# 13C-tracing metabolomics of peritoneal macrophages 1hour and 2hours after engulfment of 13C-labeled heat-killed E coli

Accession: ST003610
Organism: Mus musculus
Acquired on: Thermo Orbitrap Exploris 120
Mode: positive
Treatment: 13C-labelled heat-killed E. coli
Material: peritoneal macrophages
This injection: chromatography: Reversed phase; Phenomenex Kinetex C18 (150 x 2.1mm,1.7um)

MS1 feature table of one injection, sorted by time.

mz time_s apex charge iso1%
138.103 213 3.6e5 - -
98.072 213 2.0e5 - -
131.082 213 1.8e5 - -
115.050 213 1.7e5 - -
107.061 213 1.7e5 - -
137.082 213 1.3e5 - -
96.068 213 1.0e5 - -
76.039 213 9.8e4 - -
135.079 213 8.1e4 - -
126.066 213 6.7e4 - -
795.069 213 4.3e4 - -
142.098 214 1.4e5 - -
180.149 214 4.4e4 - -
175.098 214 2.2e5 - -
159.066 214 6.8e4 - -
214.109 214 5.8e4 - -
788.544 214 4.9e4 - -
112.520 215 9.8e4 - -
391.284 215 1.0e5 - -
413.266 215 8.4e4 - -
654.516 215 5.1e4 - -
599.538 216 4.4e4 - -
742.573 216 1.3e5 - -
788.559 216 6.8e4 1 39
790.574 216 6.4e4 1 39
86.952 216 4.1e4 - -
845.623 216 5.7e4 - -
816.589 217 8.9e4 - -
423.252 217 7.3e4 - -
613.553 217 6.9e4 - -
814.575 217 6.7e4 1 48
610.489 217 5.5e4 - -
754.537 217 4.7e4 - -
340.357 217 4.5e4 - -
429.373 217 4.5e4 - -
133.530 217 4.2e4 - -
145.954 217 4.0e4 - -
765.401 218 6.9e4 1 40
95.061 218 2.1e5 - -
107.061 218 2.0e5 - -
